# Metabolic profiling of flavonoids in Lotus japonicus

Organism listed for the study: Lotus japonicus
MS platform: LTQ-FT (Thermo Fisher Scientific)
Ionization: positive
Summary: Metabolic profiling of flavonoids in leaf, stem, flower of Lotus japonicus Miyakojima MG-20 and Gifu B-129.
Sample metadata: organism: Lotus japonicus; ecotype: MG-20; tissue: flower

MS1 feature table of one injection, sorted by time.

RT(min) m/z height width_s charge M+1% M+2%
37.75 948.6428 1.3e4 22 - - -
37.75 380.0274 1.2e4 25 - - -
37.75 474.0863 1.0e4 34 - - -
37.75 474.3378 1.0e4 31 - - -
37.75 466.1244 6.8e3 41 - - -
37.79 503.0592 1.7e4 39 - - -
37.83 420.6340 3.4e4 18 2 76 -
37.83 816.9857 1.7e4 46 - - -
37.83 1182.2241 1.5e4 11 - - -
37.83 983.0868 8.8e3 31 - - -
37.83 474.0906 8.6e3 29 - - -
37.87 967.1550 1.7e4 37 - - -
37.87 814.9878 1.6e4 23 - - -
37.87 791.1048 1.4e4 20 - - -
37.87 1136.7608 1.3e4 11 - - -
37.87 421.1358 1.3e4 20 - - -
37.87 280.4239 1.2e4 14 - - -
37.87 431.6300 1.1e4 16 - - -
37.87 716.6082 8.5e3 29 - - -
37.87 474.3423 8.5e3 29 - - -
37.90 904.2114 3.3e4 11 2 92 -
37.90 672.1629 1.7e4 14 - - -
37.90 581.1505 1.6e4 14 - - -
37.90 1418.2549 1.4e4 34 - - -
37.90 280.4261 1.3e4 16 - - -
37.90 1124.7421 1.1e4 52 - - -
37.90 431.6335 1.1e4 16 - - -
37.90 272.1912 8.7e3 11 - - -
37.94 818.9163 7.5e3 29 - - -
37.98 484.0764 3.1e4 18 2 51 -
38.02 619.2025 2.8e4 15 - - -
38.02 405.4588 1.4e4 86 - - -
38.06 659.1954 1.3e4 15 - - -
38.06 613.3214 1.3e4 60 - - -
38.10 654.2398 2.5e4 15 - - -
38.10 405.2080 1.9e4 24 2 30 -
38.10 540.9472 1.4e4 18 - - -
38.10 374.5492 4.0e3 10 - - -
38.14 570.3255 1.7e4 36 2 72 -
38.14 1146.7555 1.5e4 29 - - -
38.14 266.2302 1.3e4 50 - - -
38.14 367.2328 5.7e3 32 - - -
38.14 224.7347 5.7e3 36 - - -
38.14 1123.8165 5.1e3 14 - - -
38.14 378.0444 5.0e3 27 - - -
38.14 270.1407 4.0e3 15 - - -
38.19 551.8548 1.6e4 50 - - -
38.19 207.1591 8.6e3 19 - - -
38.19 569.8270 5.0e3 36 - - -
38.23 853.2775 3.4e4 20 2 100 -
38.23 543.1842 3.4e4 14 - - -
38.23 1119.6844 1.1e4 40 - - -
38.23 566.7562 6.9e3 26 - - -
38.29 538.2289 3.1e4 14 - - -
38.29 1273.4409 2.0e4 17 1 59 -
38.29 249.2038 1.4e4 29 - - -
38.29 872.2509 1.2e4 20 - - -
38.29 1103.6625 1.1e4 114 - - -
38.29 280.9163 9.3e3 41 - - -
38.29 229.1409 7.2e3 43 - - -
38.29 305.1403 6.8e3 59 - - -
38.29 305.1442 6.8e3 45 - - -
38.29 1123.5449 5.6e3 43 - - -
38.35 644.2604 4.2e4 15 - - -
38.35 1101.6552 4.2e4 195 - - -
38.35 1123.6073 2.4e4 57 - - -
38.35 374.5651 2.2e4 68 3 69 -
38.35 540.6130 1.8e4 26 - - -
38.35 271.1855 1.7e4 33 - - -
38.35 374.8918 1.6e4 56 3 41 -
38.35 391.2844 1.3e4 38 - - -
38.35 812.4207 1.0e4 36 - - -
38.35 821.9072 8.6e3 21 - - -
38.35 1147.7584 8.2e3 20 - - -
38.35 1125.6130 7.9e3 31 - - -
38.35 810.8782 4.2e3 34 - - -
38.42 294.2640 1.9e4 49 - - -
38.42 550.8414 1.7e4 331 - - -
38.42 1126.6457 1.2e4 85 - - -
38.42 559.8640 9.2e3 25 - - -
38.42 1121.7324 7.7e3 53 - - -
38.42 203.0930 5.0e3 32 - - -
38.48 566.2551 1.8e4 31 - - -
38.48 203.0950 6.2e3 62 - - -
38.48 1122.6611 5.5e3 21 - - -
38.48 1123.7957 5.4e3 21 - - -
38.54 828.2927 2.2e4 10 - - -
38.54 833.2477 1.5e4 10 - - -
38.54 562.3602 5.3e3 43 - - -
38.58 793.2556 3.7e4 13 1 49 -
38.58 235.1805 3.4e4 17 - - -
38.58 665.2823 2.8e4 10 - - -
38.58 501.0922 2.7e4 10 - - -
38.58 517.0747 1.9e4 14 - - -
38.58 683.2928 1.7e4 29 - - -
38.58 1182.4866 1.6e4 38 - - -
38.58 281.1729 6.5e3 54 - - -
38.58 551.8466 5.2e3 43 - - -
38.62 976.7053 3.7e4 11 2 75 -
38.62 498.0921 3.5e4 9 2 42 -
38.62 974.2565 3.2e4 11 1 42 -
38.62 1011.1495 2.6e4 11 - - -
38.62 489.6003 2.5e4 11 2 46 -
38.62 260.1128 1.6e4 99 - - -
38.62 250.5497 1.4e4 16 - - -
38.62 1049.4702 1.1e4 11 - - -
38.62 1139.6097 9.7e3 38 - - -
38.62 326.4084 9.2e3 9 - - -
38.62 280.9220 8.9e3 40 - - -
38.62 367.2349 8.2e3 156 - - -
38.62 405.7118 4.9e3 11 - - -
38.62 280.9248 4.8e3 45 - - -
38.65 480.1801 2.8e4 14 - - -
38.65 884.2817 1.5e4 14 - - -
38.65 240.0595 1.5e4 16 - - -
38.65 250.5516 1.1e4 19 - - -
38.65 326.4056 9.9e3 14 - - -
38.65 1105.7080 7.6e3 11 - - -
38.69 1271.5422 2.9e4 34 1 40 -
38.69 501.0927 2.8e4 9 - - -
38.69 657.2368 2.3e4 9 - - -
38.69 437.1447 1.8e4 14 - - -
38.69 479.1347 1.7e4 14 - - -
38.69 459.2227 1.3e4 12 - - -
38.69 250.5508 1.2e4 19 - - -
38.69 551.3425 8.3e3 45 - - -
38.69 1101.6301 6.6e3 14 - - -
38.73 850.2771 2.9e4 12 1 63 -
38.73 222.4346 1.6e4 12 - - -
38.73 250.5478 6.8e3 17 - - -
38.73 818.9140 5.8e3 19 - - -
38.73 280.9164 5.0e3 14 - - -
38.77 379.0388 2.8e4 20 - - -
38.77 333.6463 2.7e4 14 2 33 -
38.77 344.6400 1.7e4 12 - - -
38.77 371.2067 1.4e4 12 - - -
38.77 222.4333 1.2e4 12 - - -
38.77 207.1589 6.3e3 12 - - -
38.77 270.1385 4.1e3 31 - - -
38.81 1107.2964 3.7e4 12 - - -
38.81 440.0685 2.4e4 18 - - -
38.81 304.6408 2.4e4 67 2 39 -
38.81 583.1063 1.4e4 10 - - -
38.81 344.6371 1.2e4 12 - - -
38.81 658.2761 1.1e4 10 - - -
38.81 203.0947 7.2e3 57 - - -
38.81 229.1410 4.8e3 17 - - -
38.81 378.0450 4.2e3 27 - - -
38.85 645.1584 3.9e4 15 - - -
38.85 1235.3804 3.6e4 10 - - -
38.85 720.1269 3.0e4 15 2 74 -
38.85 294.5942 2.5e4 15 2 47 -
38.85 1231.4274 2.3e4 10 - - -
38.85 314.5918 1.8e4 10 - - -
38.85 1113.5134 1.7e4 13 2 91 -
38.85 885.1471 1.6e4 10 - - -
38.85 312.1122 1.6e4 18 - - -
38.85 506.1295 1.4e4 19 - - -
38.85 417.0381 1.1e4 18 - - -
38.89 312.1149 3.8e4 15 2 28 -
38.89 925.2076 3.6e4 13 - - -
38.89 743.1662 3.5e4 10 2 99 -
38.89 739.2561 1.8e4 13 - - -
38.89 615.0434 1.5e4 13 - - -
38.89 541.1703 1.0e4 15 - - -
38.89 563.3524 7.8e3 31 - - -
38.89 551.3411 7.6e3 26 - - -
38.89 579.1712 5.5e3 22 - - -
38.93 519.2076 3.8e4 13 - - -
38.93 541.1894 2.5e4 15 - - -
38.93 1215.4759 2.4e4 18 - - -
38.93 260.1128 1.5e4 22 - - -
38.93 926.2755 1.4e4 15 - - -
38.93 811.3968 1.3e4 67 - - -
38.93 682.1808 1.2e4 10 - - -
38.98 536.2342 3.4e4 15 - - -
38.98 1102.6588 2.5e4 73 - - -
38.98 853.2519 2.4e4 13 - - -
38.98 522.2483 2.0e4 12 - - -
38.98 1239.3962 1.8e4 12 - - -
38.98 426.6392 1.7e4 10 - - -
38.98 1284.5541 1.4e4 31 - - -
39.03 235.1805 4.2e4 29 1 18 -
39.03 433.1126 1.2e4 10 - - -
39.03 224.1856 1.0e4 66 - - -
39.03 1217.3620 9.4e3 13 - - -
39.03 426.6338 7.1e3 10 - - -
39.06 373.2223 3.8e4 14 - - -
39.06 540.6123 1.6e4 24 - - -
39.06 405.2114 1.4e4 18 - - -
39.06 1123.7834 8.0e3 24 - - -
39.06 559.8647 6.8e3 54 - - -
39.06 367.2382 5.9e3 20 - - -
39.06 375.2310 5.5e3 88 - - -
39.10 1116.3309 4.2e4 14 1 61 -
39.10 1073.3772 3.9e4 16 1 53 -
39.10 959.2798 3.0e4 11 1 41 -
39.10 859.3001 2.8e4 14 - - -
39.10 395.2043 2.5e4 17 - - -
39.10 609.2186 2.3e4 17 - - -
39.10 304.6408 2.1e4 12 - - -
39.10 561.8578 9.1e3 48 - - -
39.14 475.5912 3.5e4 16 2 54 -
39.14 948.1725 2.6e4 11 2 80 -
39.14 967.1549 2.0e4 11 - - -
39.14 475.5853 1.9e4 14 2 48 -
39.14 983.1182 1.4e4 11 - - -
39.14 207.1592 1.1e4 12 - - -
39.14 466.0937 1.0e4 14 - - -
39.14 791.2076 1.0e4 16 - - -
39.18 1247.2042 3.8e4 14 1 49 -
39.18 333.0606 3.0e4 16 - - -
39.18 799.0812 2.0e4 18 - - -
39.18 243.5427 1.0e4 16 - - -
39.18 563.3353 5.2e3 17 - - -
39.22 1063.1674 3.7e4 19 1 55 -
39.22 667.2828 3.7e4 16 - - -
39.22 376.0330 2.8e4 27 - - -
39.22 783.1081 1.3e4 18 - - -
39.22 465.1206 7.9e3 14 - - -
39.22 280.9160 5.9e3 14 - - -
39.22 599.0584 4.6e3 12 - - -
39.25 333.6494 3.1e4 12 2 27 -
39.25 304.6410 2.6e4 45 2 38 -
39.25 551.1036 1.9e4 12 - - -
39.25 333.6462 1.5e4 12 - - -
39.25 615.0439 9.7e3 9 - - -
39.25 222.4347 9.0e3 9 - - -
39.25 243.5437 8.8e3 19 - - -
39.29 599.0714 3.1e4 16 - - -
39.29 485.1997 2.4e4 9 - - -
39.29 333.6510 1.8e4 14 2 47 -
39.29 260.1129 1.6e4 54 - - -
39.29 440.0686 1.6e4 12 - - -
39.29 417.0384 1.5e4 12 - - -
39.29 610.2717 1.3e4 90 - - -
39.29 203.0954 7.8e3 26 - - -
39.29 816.9866 6.4e3 14 - - -
39.33 378.0296 2.5e4 33 - - -
39.33 232.5531 2.0e4 12 - - -
39.33 665.2993 1.7e4 10 - - -
39.33 540.9473 1.7e4 40 - - -
39.33 224.1855 9.0e3 17 - - -
39.37 536.2639 3.6e4 14 - - -
39.37 435.0925 3.3e4 12 - - -
39.37 374.5651 2.3e4 99 - - -
39.37 380.0276 1.0e4 39 - - -
39.37 250.2092 8.6e3 21 - - -
39.37 1124.7849 5.9e3 16 - - -
39.41 280.9165 8.5e3 35 - - -
39.41 207.1589 7.7e3 16 - - -
39.41 240.0598 7.6e3 19 - - -
39.41 579.1724 5.6e3 19 - - -
39.45 489.6067 2.3e4 9 - - -
39.45 240.0610 1.4e4 12 - - -
39.45 272.1913 1.0e4 37 - - -
39.45 1146.7537 9.0e3 30 - - -
39.45 1119.6830 7.5e3 41 - - -
39.45 1123.7970 5.5e3 23 - - -
39.45 270.1403 4.9e3 35 - - -
39.49 1087.3931 2.3e4 12 - - -
39.49 317.0652 1.8e4 14 - - -
39.49 294.2638 1.6e4 21 - - -
39.49 489.2675 1.5e4 12 3 62 -
39.49 467.2852 1.2e4 12 - - -
39.49 812.4211 9.3e3 40 - - -
39.49 405.7079 7.1e3 35 - - -
39.49 1123.5354 7.0e3 54 - - -
39.49 375.2340 6.6e3 38 - - -
39.49 1139.6074 6.3e3 12 - - -
39.49 239.5633 6.1e3 9 - - -
39.53 235.1805 3.9e4 26 - - -
39.53 981.1396 1.5e4 12 - - -
39.53 509.1292 1.4e4 14 - - -
39.53 267.2360 8.6e3 19 - - -
39.53 260.1163 6.5e3 36 - - -
39.57 711.2710 4.2e4 14 - - -
39.57 751.2635 3.8e4 14 - - -
39.57 707.1372 3.2e4 16 2 61 -
39.57 521.2359 2.3e4 45 - - -
39.57 746.3444 1.9e4 12 - - -
39.57 818.4128 1.6e4 36 - - -
39.57 729.3176 1.3e4 12 - - -
39.57 225.0547 1.2e4 14 - - -
39.57 474.6012 1.2e4 14 - - -
39.57 729.2806 1.2e4 14 - - -
39.57 446.1957 7.7e3 47 - - -
39.57 821.4062 7.3e3 23 - - -
39.61 468.0816 2.8e4 16 - - -
39.61 487.0641 2.2e4 19 - - -
39.61 235.5453 1.3e4 14 - - -
39.61 660.3441 1.3e4 31 - - -
39.61 520.2241 1.2e4 33 - - -
39.61 751.2998 1.1e4 12 - - -
39.61 305.1395 3.4e3 16 - - -
39.65 459.5961 4.3e4 14 2 45 -
39.65 914.2356 3.6e4 9 1 45 -
39.65 235.1805 3.5e4 9 - - -
39.65 449.1178 2.5e4 19 - - -
39.65 1140.7327 2.3e4 7 - - -
39.65 376.0324 2.1e4 9 - - -
39.65 459.5905 1.7e4 16 2 51 -
39.65 570.3255 1.6e4 47 - - -
39.65 224.1856 1.5e4 29 - - -
39.65 935.1701 1.4e4 11 - - -
39.65 916.1542 1.1e4 12 - - -
39.65 235.5437 1.0e4 14 - - -
39.65 260.1177 6.6e3 33 - - -
39.68 374.8968 1.9e4 95 - - -
39.68 1076.4596 1.8e4 30 1 50 -
39.68 1034.9665 1.5e4 12 - - -
39.68 818.9138 1.1e4 17 - - -
39.68 306.3975 6.4e3 14 - - -
39.68 306.3952 6.3e3 14 - - -
39.68 1125.6131 6.2e3 14 - - -
39.72 468.5835 1.9e4 14 - - -
39.72 294.2639 1.8e4 14 - - -
39.72 794.3759 1.6e4 14 2 77 -
39.72 281.1674 4.6e3 22 - - -
39.76 1176.5224 1.9e4 38 1 57 -
39.76 1332.5199 7.7e3 19 - - -
39.76 1123.7979 6.2e3 26 - - -
39.80 405.2111 1.1e4 29 2 66 -
39.84 697.3086 3.5e4 26 - - -
39.84 405.2081 2.0e4 208 2 34 -
39.84 1124.6120 1.7e4 33 - - -
39.84 559.1811 1.1e4 10 - - -
39.84 250.2095 8.1e3 17 - - -
39.84 1139.6082 6.8e3 21 - - -
39.88 348.1920 2.5e4 15 - - -
39.88 294.2638 2.2e4 15 - - -
39.88 719.2907 1.3e4 12 - - -
39.88 1101.6290 6.5e3 21 - - -
39.93 905.1760 3.8e4 10 - - -
39.93 374.8970 1.6e4 88 3 39 -
39.93 1123.5515 1.5e4 26 1 86 -
39.93 260.1129 1.4e4 24 - - -
39.93 281.1702 7.8e3 49 - - -
39.97 665.2339 2.8e4 9 - - -
39.97 446.0787 1.8e4 16 - - -
39.97 827.2008 1.7e4 11 - - -
39.97 814.9882 9.7e3 40 - - -
39.97 297.0512 7.6e3 18 - - -
39.97 322.1536 6.9e3 16 - - -
39.97 367.5650 4.9e3 19 - - -
40.00 627.2862 3.3e4 14 - - -
40.00 218.0472 3.3e4 9 - - -
40.00 378.0298 2.4e4 26 - - -
40.00 447.2229 2.0e4 9 - - -
40.00 1105.6938 1.7e4 14 2 97 -
40.00 457.0672 1.6e4 11 - - -
40.00 285.1699 1.4e4 11 - - -
40.00 1027.9582 1.3e4 23 - - -
40.00 322.1581 1.3e4 14 - - -
40.00 436.0848 1.2e4 16 - - -
40.00 324.6351 1.1e4 13 - - -
40.00 207.1592 9.5e3 28 - - -
40.00 297.0529 7.3e3 18 - - -
40.00 228.5382 6.7e3 20 - - -
40.04 303.0499 4.0e4 16 - - -
40.04 567.1348 3.8e4 9 - - -
40.04 1043.3664 2.6e4 26 1 72 -
40.04 379.0387 2.6e4 26 - - -
40.04 1061.3707 2.4e4 13 - - -
40.04 665.2820 1.7e4 26 - - -
40.04 816.9853 1.2e4 18 - - -
40.04 380.0270 8.9e3 30 - - -
40.04 322.1565 8.8e3 14 - - -
40.04 609.2589 8.7e3 112 - - -
40.04 375.2273 5.6e3 73 - - -
40.08 435.1020 3.5e4 18 - - -
40.08 435.1069 1.4e4 23 - - -
40.08 1124.0561 1.4e4 18 - - -
40.08 454.0657 1.4e4 18 - - -
40.08 1126.6452 9.2e3 30 - - -
40.08 236.1839 9.1e3 40 - - -
40.08 534.2386 8.9e3 28 - - -
40.08 297.0572 8.8e3 16 - - -
40.08 297.0555 8.5e3 18 - - -
40.08 435.1132 8.1e3 16 - - -
40.08 228.5372 7.1e3 23 - - -
40.08 444.0761 7.0e3 14 - - -
40.08 562.3619 6.5e3 105 - - -
40.12 1217.1938 3.1e4 23 1 83 -
40.12 923.0968 2.2e4 18 1 54 -
40.12 907.1338 2.2e4 20 1 84 -
40.12 550.8412 1.4e4 174 2 49 -
40.12 1357.1838 1.3e4 11 - - -
40.12 609.1007 1.3e4 18 - - -
40.12 435.0721 1.2e4 16 - - -
40.12 367.2376 7.5e3 33 - - -
40.12 569.8269 6.2e3 47 - - -
40.15 1101.6551 3.5e4 14 - - -
40.15 672.1117 2.2e4 11 - - -
40.15 445.5749 2.1e4 20 - - -
40.15 294.2639 1.7e4 18 - - -
40.15 761.2276 1.2e4 11 - - -
40.15 250.2095 1.0e4 37 - - -
40.19 239.5587 1.2e4 18 - - -
40.19 563.3495 8.0e3 30 - - -
